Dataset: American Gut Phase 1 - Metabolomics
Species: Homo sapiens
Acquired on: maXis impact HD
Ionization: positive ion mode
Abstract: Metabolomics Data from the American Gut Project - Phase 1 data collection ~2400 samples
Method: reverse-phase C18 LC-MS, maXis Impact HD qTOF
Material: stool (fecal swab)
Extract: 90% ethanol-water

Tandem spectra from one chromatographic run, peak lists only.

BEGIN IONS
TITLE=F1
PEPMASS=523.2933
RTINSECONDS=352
523.2893 100
121.1014 21
465.2448 19
415.1846 14
443.2573 14
405.2214 14
517.2147 13
463.2668 12
270.0018 10
345.3275 10
428.1628 10
142.9387 10
444.2625 10
476.1636 10
203.1883 10
411.1557 10
175.1425 9
178.0100 9
85.0653 9
164.0944 9
439.1259 9
168.9866 8
END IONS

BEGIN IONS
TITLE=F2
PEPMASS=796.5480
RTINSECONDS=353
796.5480 100
87.0439 6
487.2818 6
530.5540 5
646.5391 5
177.1147 5
371.1683 5
353.2786 4
258.1471 4
442.3017 4
714.0522 4
792.4511 4
486.5466 4
564.6217 4
779.4243 4
146.1128 4
766.3493 4
235.1201 3
669.3903 3
793.5661 3
199.1339 3
445.0276 3
END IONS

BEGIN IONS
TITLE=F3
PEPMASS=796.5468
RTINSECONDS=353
796.5484 100
792.5713 4
371.1526 4
210.1267 3
774.7515 3
369.1888 3
731.3284 3
347.1846 3
685.7963 3
385.1740 3
372.1719 3
735.3315 3
283.1729 2
624.7923 2
175.1351 2
497.2661 2
787.9951 2
178.9844 2
195.0304 2
385.6544 2
545.9464 2
759.3585 2
END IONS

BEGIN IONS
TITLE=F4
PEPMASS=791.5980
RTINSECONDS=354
117.0908 100
175.1338 85
575.1835 58
415.1825 48
133.0884 46
221.1424 45
601.6105 42
377.0130 41
499.3083 37
371.1513 36
457.3452 35
789.4284 35
383.1508 34
233.1774 33
697.1766 33
789.9957 33
420.1782 31
555.2881 30
788.5060 30
401.1851 30
144.0742 29
150.1013 29
END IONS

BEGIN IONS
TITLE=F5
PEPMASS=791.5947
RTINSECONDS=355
191.0152 100
401.1820 100
773.5551 90
254.2278 77
775.5996 77
467.1897 71
683.8281 69
87.0438 67
291.1750 62
584.2720 62
296.3330 60
99.0797 58
245.1566 58
471.0728 58
640.2988 58
177.1077 56
613.3522 56
593.3129 54
621.4307 54
117.0943 52
176.1411 52
437.1921 52
END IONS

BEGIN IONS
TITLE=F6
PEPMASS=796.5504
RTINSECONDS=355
796.5450 100
793.5895 10
171.0966 8
177.0960 8
629.0263 8
736.4160 7
726.4578 7
567.3274 6
764.4580 6
195.1042 6
731.3567 6
792.5942 6
393.2034 6
793.4847 6
215.1272 5
503.3147 5
651.0236 5
757.0510 5
203.1493 5
371.1607 5
141.0426 5
156.0799 5
END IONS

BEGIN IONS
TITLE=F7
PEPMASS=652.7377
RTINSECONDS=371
89.0588 100
650.7405 70
166.0918 57
652.7327 47
651.0773 45
291.2396 40
407.2063 40
144.0771 38
221.1429 32
133.0830 32
247.2008 31
644.6855 27
102.0639 25
495.2621 24
562.8297 23
219.1210 22
241.1432 22
496.2696 22
117.0878 22
175.1105 22
124.0789 21
203.1048 21
END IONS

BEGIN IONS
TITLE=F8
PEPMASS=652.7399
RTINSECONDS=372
652.7381 100
89.0591 71
133.0859 48
177.1116 48
650.7465 42
651.0938 35
144.0779 29
407.1982 28
645.4178 27
247.2071 26
647.0563 26
243.1559 21
265.1683 20
146.0936 19
124.0815 19
199.1229 19
291.2297 16
188.1036 16
117.0934 15
496.2665 15
309.1951 14
352.7537 14
END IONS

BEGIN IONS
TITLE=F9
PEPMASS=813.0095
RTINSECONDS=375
813.0078 100
89.0597 48
133.0854 46
810.5331 37
811.0318 30
247.2078 22
221.1401 19
177.1104 18
495.2527 12
188.1052 11
117.0927 11
166.0913 11
265.1661 11
175.0960 9
539.2882 9
199.1219 9
451.2342 9
772.4116 8
146.0956 8
147.0803 8
184.0738 8
802.5297 8
END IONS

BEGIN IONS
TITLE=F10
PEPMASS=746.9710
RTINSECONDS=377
746.9718 100
744.4953 42
133.0858 37
744.9988 27
89.0607 21
177.1123 16
291.2341 14
247.2063 12
221.1403 11
736.4805 10
121.0639 9
735.9849 9
243.1493 9
738.4586 9
738.9524 8
265.1636 7
495.2594 7
131.0729 6
736.9864 6
209.1137 6
407.2099 6
102.0682 6
END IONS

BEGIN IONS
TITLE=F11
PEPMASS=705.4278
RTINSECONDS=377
705.4216 100
702.9449 43
703.4449 25
133.0858 16
89.0602 12
247.2071 9
177.1133 5
144.0777 5
291.2281 5
221.1381 5
694.4357 5
85.1038 4
165.0909 3
166.0929 3
199.1261 3
117.0934 3
451.2303 3
124.0811 3
407.1997 3
287.1429 2
131.0716 2
695.4373 2
END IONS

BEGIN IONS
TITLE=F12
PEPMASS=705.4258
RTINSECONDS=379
705.4260 100
702.9471 49
703.4485 39
133.0853 18
89.0590 16
177.1116 13
291.2362 10
247.2033 9
451.2263 8
221.1366 6
227.2021 6
407.2008 5
166.0918 5
702.4735 5
121.0635 5
287.1767 4
219.1253 4
331.1835 4
155.1042 4
495.2514 4
694.4183 4
265.1619 3
END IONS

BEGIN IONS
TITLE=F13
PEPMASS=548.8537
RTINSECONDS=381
89.0600 100
177.1115 86
548.8486 73
540.3431 72
291.2276 52
133.0847 48
199.1285 47
540.8474 47
247.2055 43
276.1581 41
477.2789 34
547.3063 33
127.1504 33
166.0890 31
254.1414 28
538.3632 28
472.2942 27
209.1244 26
451.2292 25
335.2565 24
161.1308 23
165.0935 23
END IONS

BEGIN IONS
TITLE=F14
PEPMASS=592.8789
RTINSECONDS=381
592.8784 100
133.0853 70
291.2318 52
177.1161 45
89.0590 38
155.1010 28
584.3679 28
131.0718 28
243.1505 27
247.2105 24
80.0555 22
87.0459 22
144.0771 22
147.0855 22
451.2383 21
582.3828 21
590.4244 21
121.0664 19
124.0792 19
221.1393 19
311.2043 19
408.2139 18
END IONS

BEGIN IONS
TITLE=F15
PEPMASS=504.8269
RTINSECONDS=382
133.0859 100
433.2387 81
496.8103 80
503.2847 79
451.2406 74
127.1490 68
188.1036 68
89.0619 65
496.3305 57
87.0405 56
493.8446 53
165.0883 52
247.2090 51
254.1370 49
415.1934 49
153.1266 45
333.2141 43
209.1160 42
281.1687 41
349.1781 40
85.1063 39
134.0922 39
END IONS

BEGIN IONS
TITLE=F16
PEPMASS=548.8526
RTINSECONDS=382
548.8553 100
133.0863 37
276.1596 31
289.1914 31
540.8359 29
89.0598 27
221.1388 21
538.3676 20
491.3068 19
540.3414 18
477.2725 17
248.1404 16
451.2292 16
177.1167 16
231.2051 15
541.3535 15
85.1037 14
121.0577 14
165.0882 14
303.1448 14
433.2446 14
471.2903 13
END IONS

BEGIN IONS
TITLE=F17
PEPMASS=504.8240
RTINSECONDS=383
89.0589 100
188.1035 73
133.0904 69
177.1134 67
178.1129 63
496.3267 58
247.2141 56
485.3454 55
121.0634 51
221.1414 51
291.2326 50
411.2296 50
87.0434 44
452.0124 42
248.1360 40
477.4536 40
127.1485 38
205.1931 38
318.9541 37
433.2289 36
491.2080 35
221.1120 33
END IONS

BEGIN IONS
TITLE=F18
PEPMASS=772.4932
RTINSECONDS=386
772.4919 100
331.1749 10
102.0672 8
685.3764 8
303.1464 7
347.1839 7
364.3470 6
770.5547 5
149.0947 5
655.4280 5
770.9513 5
395.2418 5
653.3715 5
680.7148 5
769.5298 5
99.0812 5
113.0590 5
135.0965 5
155.0697 5
480.3192 5
578.3754 5
762.9073 5
END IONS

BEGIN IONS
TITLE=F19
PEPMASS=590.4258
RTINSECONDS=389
590.4322 100
573.4094 28
133.0884 26
247.2083 24
177.1186 19
575.4117 19
574.4064 17
134.0900 17
292.2353 16
587.4028 15
221.1390 14
392.2861 13
165.0911 12
87.0462 11
210.1137 11
289.6797 10
289.0789 10
89.0559 10
448.2733 10
463.2497 10
573.3696 10
248.1288 9
END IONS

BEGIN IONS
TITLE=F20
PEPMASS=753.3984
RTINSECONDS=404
753.4031 100
751.5288 32
751.4278 31
693.3910 16
89.0618 11
175.1451 10
203.1834 9
177.1111 9
157.1310 7
691.4089 7
453.3005 7
574.3620 7
117.0909 7
135.1164 6
232.1337 6
633.3634 6
234.1465 5
513.3257 5
601.2387 5
233.1674 5
99.0867 5
606.7587 5
END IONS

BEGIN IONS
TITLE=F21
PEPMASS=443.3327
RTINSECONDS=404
443.3362 100
361.1393 13
109.0454 12
189.0813 4
273.2590 4
253.0900 4
300.7073 4
183.0723 3
182.0608 3
246.2318 3
203.1092 3
171.0369 3
193.0806 3
311.1917 3
258.9292 3
142.9548 3
143.0900 3
342.9205 2
385.3151 2
441.1364 2
441.3341 2
END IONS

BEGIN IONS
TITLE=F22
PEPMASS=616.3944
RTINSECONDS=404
614.4842 100
540.0036 78
245.9393 76
413.9798 64
248.9168 62
212.9184 55
246.9201 54
243.9398 53
285.9509 50
331.9545 48
287.9446 44
558.0132 38
290.9241 35
133.0909 32
164.9582 31
225.9351 31
477.9969 31
274.9292 30
207.9460 29
371.9665 29
252.9258 28
229.9215 27
END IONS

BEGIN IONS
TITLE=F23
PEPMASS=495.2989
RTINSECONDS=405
495.3000 100
435.2679 56
375.2464 33
436.2637 13
493.2838 13
177.1331 12
121.0675 11
188.0953 11
259.2456 10
249.1470 10
389.7664 10
321.2125 9
403.2519 9
452.3947 9
182.0785 9
213.9352 8
95.0867 8
237.1836 8
243.0178 8
433.6770 8
135.1186 8
433.2973 8
END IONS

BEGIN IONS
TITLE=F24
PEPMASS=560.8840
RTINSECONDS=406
560.8881 100
210.1177 43
89.0601 42
319.2668 36
221.1366 35
133.0895 34
232.1249 34
333.1844 33
144.0772 31
552.8684 31
499.3309 27
177.1114 26
212.8078 26
345.2466 25
259.2438 25
553.3624 25
248.2417 24
439.3088 24
111.0735 24
550.4063 24
495.9348 22
381.2751 21
END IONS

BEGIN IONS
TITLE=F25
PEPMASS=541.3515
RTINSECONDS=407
541.3456 100
530.3563 15
539.3690 8
210.1206 6
439.2455 5
538.8761 5
282.2841 5
177.1144 5
89.0521 5
133.0829 4
301.2351 4
377.2133 4
183.1396 4
301.7198 4
188.1046 3
289.2505 3
395.8075 3
80.0547 3
254.1501 3
289.1671 3
75.0388 3
82.9465 3
END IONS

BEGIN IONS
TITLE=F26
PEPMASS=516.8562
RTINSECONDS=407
133.0862 100
89.0586 77
99.1181 45
117.0874 41
417.2372 40
166.0922 38
81.0327 37
210.1149 37
497.3688 36
144.0773 34
516.8564 34
479.9580 30
199.1202 30
221.1329 28
325.2864 26
188.0914 26
155.1017 24
301.1535 24
417.7501 23
428.7480 23
124.0761 22
161.1125 21
END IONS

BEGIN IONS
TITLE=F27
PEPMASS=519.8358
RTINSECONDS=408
519.8309 100
89.0603 26
133.0851 21
508.8738 16
175.1375 16
422.3521 16
265.1660 15
177.1149 14
503.1412 12
221.1367 12
85.1012 11
155.0992 11
517.3799 11
157.1087 10
354.7486 10
221.1561 10
113.0609 9
516.3934 9
163.1534 9
210.1163 9
148.8409 8
301.2164 8
END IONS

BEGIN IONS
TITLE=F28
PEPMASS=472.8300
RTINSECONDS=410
133.0851 100
464.3173 96
177.1122 79
345.2494 76
373.7110 69
363.1734 67
373.2213 66
188.1015 65
254.1369 64
99.1157 59
373.1937 50
210.0986 49
464.8286 49
178.1141 46
471.2927 44
144.0787 39
362.7230 39
241.1024 38
276.1555 36
89.0584 31
307.1723 31
430.2721 31
END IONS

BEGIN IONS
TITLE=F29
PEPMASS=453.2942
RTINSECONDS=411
453.2937 100
89.0606 12
351.1982 8
166.0916 5
399.2889 5
133.0845 5
351.7071 5
177.1151 4
254.1370 4
443.2951 4
144.0709 3
210.1162 3
155.0962 3
220.9641 3
330.1939 3
125.1303 2
142.0843 2
164.1013 2
332.1776 2
154.0730 2
195.0917 2
362.2192 2
END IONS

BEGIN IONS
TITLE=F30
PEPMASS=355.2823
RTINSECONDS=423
355.2830 100
331.3017 22
313.2941 4
332.3002 3
143.0943 3
349.3194 3
314.2979 3
326.8598 2
147.0790 2
251.2386 2
121.0748 2
285.1702 2
315.3026 2
132.0925 2
168.0350 2
353.3074 2
135.0835 2
332.6928 2
95.0835 2
99.0624 2
75.0236 2
107.0553 2
END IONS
